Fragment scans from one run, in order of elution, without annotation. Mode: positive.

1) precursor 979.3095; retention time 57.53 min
ms2 = [(355.1572, 45.1), (396.4729, 38.7), (401.3658, 53.7), (557.0225, 35.3), (576.6246, 38.0), (591.2637, 46.4), (640.0452, 100.0), (712.1857, 40.7), (728.2212, 32.6), (816.3605, 54.0)]

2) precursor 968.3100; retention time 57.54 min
ms2 = [(355.0402, 89.3), (356.1444, 56.0), (357.1447, 44.1), (429.1448, 100.0), (430.1505, 62.4), (431.1701, 87.9), (447.0946, 24.7), (890.4889, 27.3), (891.2891, 58.9), (905.3855, 39.0)]

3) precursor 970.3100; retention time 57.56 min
ms2 = [(357.0723, 40.8), (358.0919, 45.2), (372.1483, 31.5), (429.1527, 41.8), (430.0961, 76.1), (431.1777, 34.1), (432.1595, 37.3), (433.0819, 29.7), (447.1754, 35.7), (893.2574, 100.0)]

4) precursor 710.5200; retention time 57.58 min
ms2 = [(266.2840, 7.0), (292.2998, 20.5), (440.2058, 21.7), (441.2089, 18.4), (495.2657, 19.3), (496.2686, 85.3), (497.2716, 100.0), (552.3309, 27.1), (553.3344, 47.8), (609.3978, 10.7)]

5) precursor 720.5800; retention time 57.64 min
ms2 = [(184.0241, 100.0), (185.0222, 28.3), (186.0099, 11.8), (478.3694, 1.2), (479.3815, 3.9), (480.4276, 4.3), (481.4444, 1.0), (482.3825, 1.1), (579.6774, 8.5)]

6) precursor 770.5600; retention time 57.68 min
ms2 = [(93.0701, 3.5), (95.0857, 6.2), (107.0857, 3.4), (109.1013, 4.2), (146.9819, 9.1), (184.0733, 100.0), (341.3051, 14.3), (565.5188, 4.2), (587.5020, 3.9), (629.5498, 41.1)]

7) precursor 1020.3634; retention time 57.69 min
ms2 = [(415.2287, 30.3), (519.7865, 23.4), (524.6874, 35.5), (701.5345, 24.0), (858.6835, 23.0), (940.2059, 27.8), (947.7651, 49.8), (961.8179, 31.9), (985.0500, 23.6), (1002.7603, 100.0)]

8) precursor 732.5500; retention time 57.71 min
ms2 = [(184.0294, 100.0), (184.7943, 4.1), (463.3675, 1.3), (464.3059, 1.6), (590.6666, 1.3), (591.6006, 20.8), (612.7221, 1.3), (633.5911, 2.1), (634.5702, 10.1), (714.6488, 2.8)]

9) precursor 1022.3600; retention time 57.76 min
ms2 = [(426.4752, 38.5), (623.1500, 85.3), (711.9698, 24.5), (713.2758, 100.0), (946.6709, 51.7), (958.9973, 43.7), (963.1357, 24.5), (1004.1180, 49.4), (1005.0057, 50.0), (1005.7556, 29.0)]

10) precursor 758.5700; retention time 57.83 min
ms2 = [(184.0183, 100.0), (281.0278, 3.9), (503.1692, 3.9), (574.6023, 6.3), (575.6089, 4.2), (617.6146, 26.2), (660.6381, 5.1), (697.5615, 5.6), (698.5386, 57.1), (699.5386, 34.0)]

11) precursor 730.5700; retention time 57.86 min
ms2 = [(364.2889, 7.5), (365.3033, 11.8), (366.3053, 9.1), (390.3109, 15.2), (391.3147, 24.1), (392.3291, 24.5), (393.3440, 19.2), (394.3348, 10.3), (589.5854, 100.0), (712.6177, 17.2)]

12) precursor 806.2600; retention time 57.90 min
ms2 = [(163.0602, 3.1), (184.0731, 11.7), (223.0635, 1.9), (237.0790, 100.0), (238.0797, 25.0), (239.0756, 25.8), (311.0978, 6.6), (312.0990, 2.2), (313.0957, 3.2), (355.0699, 1.0)]

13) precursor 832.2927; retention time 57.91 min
ms2 = [(146.9815, 49.1), (149.0450, 4.0), (184.0729, 69.1), (237.0783, 13.4), (297.0190, 3.8), (341.3056, 7.3), (355.0704, 10.9), (627.5315, 10.6), (649.5148, 100.0), (773.5103, 11.9)]

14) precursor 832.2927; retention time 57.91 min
ms2 = [(184.0423, 3.1), (355.0632, 8.6), (647.5907, 3.5), (649.5801, 20.4), (755.3363, 14.7), (772.8654, 17.9), (773.5692, 100.0), (774.3197, 5.9), (813.7096, 3.3), (814.6063, 5.0)]

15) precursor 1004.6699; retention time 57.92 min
ms2 = [(219.1192, 30.1), (384.2054, 15.4), (550.3273, 28.9), (568.4595, 16.7), (730.6366, 13.4), (786.5327, 48.4), (834.6788, 23.0), (892.7068, 19.5), (948.6995, 100.0), (986.8434, 22.9)]

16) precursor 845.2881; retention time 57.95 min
ms2 = [(184.0564, 39.3), (660.7333, 19.6), (703.6522, 41.5), (771.6400, 12.7), (785.5227, 100.0), (786.6884, 49.3), (801.7120, 30.9), (802.6392, 16.7), (826.8810, 14.2), (827.7841, 18.3)]

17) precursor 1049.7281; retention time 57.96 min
ms2 = [(494.1990, 5.8), (550.3309, 91.4), (767.0081, 7.1), (767.8090, 12.8), (768.4800, 48.8), (948.6155, 7.1), (985.6206, 14.3), (986.6796, 50.2), (1004.1511, 12.7), (1004.8011, 100.0)]

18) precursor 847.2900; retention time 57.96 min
ms2 = [(184.1333, 30.3), (664.6220, 9.4), (705.6980, 22.2), (706.5956, 100.0), (786.8607, 9.6), (787.5844, 41.4), (788.5458, 29.6), (791.6494, 11.1), (828.8063, 9.8), (829.7843, 13.7)]

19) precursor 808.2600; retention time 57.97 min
ms2 = [(124.9996, 4.2), (146.9818, 32.6), (184.0731, 53.2), (237.0790, 100.0), (238.0796, 43.0), (239.0758, 61.3), (240.0765, 11.6), (241.0717, 5.0), (603.5331, 5.6), (625.5169, 5.6)]

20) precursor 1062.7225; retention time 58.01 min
ms2 = [(354.1551, 20.9), (367.1309, 19.6), (560.5265, 22.2), (641.6998, 56.4), (683.3943, 24.4), (713.5092, 30.4), (806.7389, 24.3), (981.9569, 29.4), (1030.9333, 25.4), (1044.8889, 100.0)]

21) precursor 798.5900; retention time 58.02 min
ms2 = [(184.0168, 16.9), (185.0066, 2.8), (655.6539, 8.2), (656.7449, 18.2), (657.5986, 100.0), (658.3292, 4.0), (675.6132, 2.1), (738.5504, 4.3), (739.5497, 4.2), (755.5662, 22.0)]

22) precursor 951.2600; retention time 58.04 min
ms2 = [(533.3866, 42.2), (668.3651, 79.8), (730.2383, 33.9), (735.9387, 38.2), (743.8318, 35.2), (786.2864, 38.7), (801.9786, 38.4), (863.6869, 32.0), (933.2283, 97.0), (934.0032, 100.0)]

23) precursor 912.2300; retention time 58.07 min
ms2 = [(285.0100, 35.1), (287.0074, 42.3), (299.0613, 38.3), (301.0606, 29.2), (355.0693, 70.3), (356.0703, 56.9), (357.0678, 100.0), (359.0367, 30.5), (359.0600, 30.2), (361.0249, 32.4)]

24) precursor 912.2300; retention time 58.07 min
ms2 = [(343.0109, 48.5), (355.0769, 55.2), (357.0749, 68.7), (371.1112, 51.4), (372.1175, 56.3), (373.0956, 85.1), (431.1142, 56.2), (445.1438, 52.0), (446.1602, 51.3), (447.1220, 100.0)]

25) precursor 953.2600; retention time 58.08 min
ms2 = [(238.9684, 23.1), (355.0555, 44.9), (514.4302, 25.0), (536.1002, 24.4), (638.0159, 27.0), (834.7023, 31.9), (846.3656, 26.1), (909.6450, 43.3), (934.9971, 44.5), (935.7223, 100.0)]

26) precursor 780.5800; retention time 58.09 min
ms2 = [(388.2915, 5.4), (389.3024, 4.8), (390.2952, 4.7), (391.2949, 4.7), (392.2833, 12.2), (393.2874, 12.8), (394.2776, 6.8), (639.5919, 100.0), (721.5356, 5.1), (762.5844, 5.3)]

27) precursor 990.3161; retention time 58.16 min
ms2 = [(706.5134, 30.8), (734.6271, 40.6), (786.5198, 34.0), (808.6554, 66.0), (902.4623, 35.8), (930.0480, 27.6), (946.9788, 30.6), (954.7310, 27.7), (972.0464, 87.9), (972.7429, 100.0)]

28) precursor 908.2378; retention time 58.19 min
ms2 = [(149.0447, 11.3), (223.0632, 16.5), (225.0423, 8.8), (281.0507, 21.9), (285.0093, 39.0), (299.0615, 31.2), (341.0175, 25.7), (355.0693, 100.0), (359.0282, 36.7), (429.0889, 10.5)]

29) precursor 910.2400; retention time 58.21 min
ms2 = [(149.0446, 19.2), (223.0632, 22.7), (281.0511, 29.6), (285.0099, 39.9), (299.0624, 32.4), (341.0177, 25.3), (355.0692, 100.0), (356.0696, 54.5), (357.0676, 48.3), (359.0273, 38.1)]

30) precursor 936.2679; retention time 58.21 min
ms2 = [(281.2194, 18.6), (341.0568, 32.8), (355.0857, 100.0), (371.1064, 57.9), (429.1296, 17.0), (445.1216, 94.8), (503.1112, 12.5), (876.5640, 15.3), (917.7954, 12.5), (918.8915, 24.0)]

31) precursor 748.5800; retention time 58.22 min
ms2 = [(184.0509, 38.7), (184.8634, 2.0), (364.2682, 9.9), (385.2823, 4.3), (605.6188, 8.0), (606.6824, 13.8), (607.6244, 100.0), (608.4847, 1.9), (624.7063, 1.9), (730.5555, 2.4)]

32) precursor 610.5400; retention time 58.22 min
ms2 = [(149.0448, 10.5), (221.0841, 21.4), (239.0946, 10.0), (281.0510, 13.0), (283.2630, 4.6), (285.0095, 17.6), (299.0615, 14.3), (355.0696, 100.0), (400.9846, 7.7), (415.0364, 10.5)]

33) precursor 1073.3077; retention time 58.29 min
ms2 = [(281.0661, 18.7), (355.0848, 39.2), (372.1371, 12.5), (447.1288, 15.6), (498.3483, 28.7), (503.0778, 16.2), (505.0099, 14.0), (1038.2778, 26.8), (1039.3199, 100.0), (1056.8407, 46.4)]

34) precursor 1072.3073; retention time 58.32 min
ms2 = [(281.0862, 15.1), (355.3260, 11.3), (356.1249, 16.4), (446.1918, 11.4), (503.9608, 20.6), (577.3198, 9.1), (1036.9734, 15.7), (1038.3127, 100.0), (1054.8604, 18.7), (1055.8586, 13.8)]

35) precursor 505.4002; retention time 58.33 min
ms2 = [(221.0773, 14.3), (281.0471, 36.7), (282.1464, 21.5), (283.0218, 63.6), (417.1011, 31.5), (445.4376, 20.9), (460.4184, 43.1), (487.4697, 100.0), (488.4385, 25.0), (489.1666, 33.8)]

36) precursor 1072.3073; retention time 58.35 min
ms2 = [(341.0579, 19.7), (355.0501, 75.4), (371.0486, 20.6), (429.1958, 22.4), (503.2182, 32.9), (1011.9838, 19.5), (1012.9479, 24.8), (1037.1937, 100.0), (1054.1337, 56.1), (1055.1775, 28.9)]

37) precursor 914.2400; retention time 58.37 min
ms2 = [(184.0732, 100.0), (271.2355, 6.0), (369.3458, 5.6), (443.4267, 6.2), (508.8324, 5.9), (665.5421, 5.5), (681.9459, 5.8), (724.7163, 6.3), (830.7514, 6.8), (850.8984, 6.8)]

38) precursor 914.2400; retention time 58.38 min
ms2 = [(283.0293, 63.7), (343.0300, 75.0), (357.0416, 66.0), (373.0867, 72.5), (375.0981, 80.3), (431.1443, 67.4), (447.1690, 85.0), (448.1293, 100.0), (449.1361, 99.2), (895.7938, 62.9)]

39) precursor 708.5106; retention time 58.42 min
ms2 = [(184.0732, 8.3), (185.0767, 2.4), (439.2058, 3.3), (495.2657, 59.7), (551.3278, 100.0), (607.3907, 63.8), (663.4526, 16.1)]

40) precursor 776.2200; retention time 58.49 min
ms2 = [(164.0080, 6.6), (184.0731, 100.0), (185.0768, 13.6), (237.0791, 82.9), (238.0795, 20.3), (239.0756, 21.4), (311.0983, 4.3), (385.2734, 15.3), (732.5020, 6.1), (733.5114, 6.5)]

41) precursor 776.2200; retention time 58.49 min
ms2 = [(184.0122, 24.5), (237.0455, 61.8), (238.0744, 21.6), (239.0745, 20.9), (373.1740, 9.4), (385.2861, 38.4), (392.3174, 100.0), (732.5807, 19.6), (733.6605, 25.6), (758.7324, 18.3)]

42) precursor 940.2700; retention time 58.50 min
ms2 = [(268.9765, 60.5), (282.0295, 83.5), (330.1227, 82.9), (373.0495, 79.2), (447.1320, 64.8), (755.9282, 60.5), (864.6311, 55.3), (880.8451, 100.0), (922.1526, 81.7), (922.9020, 75.7)]

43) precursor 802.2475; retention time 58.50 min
ms2 = [(95.0857, 2.0), (119.0855, 1.3), (120.9661, 10.5), (124.9998, 5.4), (145.9979, 1.5), (164.0080, 7.0), (184.0731, 100.0), (185.0767, 11.2), (186.0774, 1.8), (660.5323, 1.5)]

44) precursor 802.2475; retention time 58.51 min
ms2 = [(184.0008, 51.5), (418.2965, 20.0), (660.5715, 19.6), (661.5710, 14.9), (678.5918, 13.8), (679.5725, 9.4), (758.5610, 100.0), (759.5579, 75.9), (783.7144, 10.7), (784.6320, 14.2)]

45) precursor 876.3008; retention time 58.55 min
ms2 = [(355.0940, 69.4), (371.0226, 83.2), (429.1531, 34.0), (445.0313, 100.0), (577.4857, 51.9), (815.5657, 69.0), (816.5656, 86.0), (817.6453, 79.3), (857.5952, 58.8), (858.6100, 59.4)]

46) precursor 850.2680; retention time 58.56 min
ms2 = [(124.9999, 2.6), (184.0731, 100.0), (185.0767, 6.3), (244.8792, 1.7), (300.0135, 3.4), (421.7238, 1.7), (466.2990, 1.8), (478.3239, 2.6), (668.5916, 9.6), (792.5806, 3.8)]

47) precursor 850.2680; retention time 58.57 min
ms2 = [(184.0246, 52.2), (356.0835, 57.5), (357.0936, 63.3), (371.1053, 71.5), (372.1122, 82.6), (373.1149, 98.3), (446.1409, 68.1), (447.1109, 78.0), (791.6796, 74.7), (792.6447, 100.0)]

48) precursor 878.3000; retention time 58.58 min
ms2 = [(355.0845, 46.9), (371.0560, 43.5), (373.0912, 44.0), (445.1491, 40.5), (447.1050, 44.6), (817.6934, 58.4), (818.6959, 100.0), (819.6869, 50.3), (859.7997, 43.9), (860.6835, 65.3)]

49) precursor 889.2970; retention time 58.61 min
ms2 = [(184.0499, 92.3), (742.6995, 19.9), (807.7228, 68.7), (826.8375, 18.6), (828.7271, 24.3), (829.6508, 67.0), (830.7365, 26.2), (843.9331, 24.2), (870.7941, 70.9), (871.7865, 100.0)]

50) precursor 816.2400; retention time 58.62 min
ms2 = [(183.9925, 100.0), (184.9759, 18.7), (630.5911, 16.9), (631.5826, 37.5), (675.6084, 17.6), (757.5391, 93.2), (772.5441, 16.8), (773.5393, 28.5), (797.7452, 20.5), (798.7058, 13.3)]

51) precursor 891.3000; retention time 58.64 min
ms2 = [(706.5679, 34.6), (809.6454, 64.6), (810.7799, 19.4), (827.8177, 20.8), (830.8805, 34.4), (831.5431, 25.9), (833.6266, 52.3), (834.5946, 20.5), (872.7295, 63.4), (873.6469, 100.0)]

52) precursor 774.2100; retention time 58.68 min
ms2 = [(184.0634, 32.0), (237.0739, 100.0), (311.1342, 14.9), (355.0642, 13.5), (371.1011, 17.2), (429.1207, 8.3), (632.6494, 18.8), (633.6130, 11.4), (650.6482, 12.1), (731.5719, 31.9)]

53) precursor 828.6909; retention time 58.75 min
ms2 = [(104.1072, 3.4), (146.9817, 3.8), (184.0730, 100.0), (185.0764, 7.3), (264.2682, 4.3), (282.2790, 7.6), (300.2896, 7.5), (309.2782, 16.6), (645.4838, 6.2), (648.6274, 21.0)]

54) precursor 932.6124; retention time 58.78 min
ms2 = [(627.6569, 53.7), (770.5793, 18.1), (830.6765, 16.1), (832.7023, 13.0), (851.7676, 17.3), (869.6937, 25.8), (872.6438, 17.0), (873.6287, 18.6), (896.6592, 12.5), (914.6559, 100.0)]

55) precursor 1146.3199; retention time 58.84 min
ms2 = [(266.9700, 6.9), (281.0378, 8.2), (341.0323, 11.4), (355.0663, 29.0), (371.1305, 4.6), (429.0859, 41.9), (445.1850, 9.3), (503.1009, 16.3), (1095.1748, 6.9), (1111.1731, 100.0)]

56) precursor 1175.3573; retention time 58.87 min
ms2 = [(281.0283, 23.8), (355.0906, 100.0), (356.0698, 34.8), (357.1633, 26.7), (371.1997, 27.3), (429.1268, 71.3), (430.1425, 25.6), (431.0172, 54.7), (505.2458, 31.8), (1113.3738, 63.2)]

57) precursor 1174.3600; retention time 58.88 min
ms2 = [(266.9842, 9.6), (281.0345, 23.6), (325.0188, 9.3), (340.9856, 33.7), (355.0385, 79.0), (371.1021, 17.7), (429.0202, 100.0), (445.1266, 15.2), (503.1755, 29.3), (1111.2638, 33.1)]

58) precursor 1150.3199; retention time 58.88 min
ms2 = [(343.0806, 5.0), (355.0310, 14.5), (356.0791, 8.3), (357.0109, 11.3), (429.0574, 15.1), (430.1749, 11.6), (431.0748, 21.3), (505.1769, 7.5), (1113.7532, 6.2), (1115.1724, 100.0)]

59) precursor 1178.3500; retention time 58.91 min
ms2 = [(281.1374, 37.7), (342.0548, 25.2), (355.0343, 57.1), (355.9813, 36.9), (357.0722, 53.8), (429.0951, 59.8), (430.1268, 30.6), (431.1109, 100.0), (1114.4735, 26.1), (1115.2935, 38.0)]

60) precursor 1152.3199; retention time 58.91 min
ms2 = [(133.9890, 68.0), (278.3384, 73.0), (486.4884, 71.8), (577.9520, 75.7), (635.4037, 63.1), (705.2992, 67.9), (965.2894, 70.1), (1137.3453, 100.0)]

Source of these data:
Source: Mus musculus
Mass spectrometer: LTQ Orbitrap Velos
Method: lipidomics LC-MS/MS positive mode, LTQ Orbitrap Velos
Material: lung
Time: 2 days
Project: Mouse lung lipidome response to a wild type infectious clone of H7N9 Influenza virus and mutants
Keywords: omics, lipidomics, H7N9
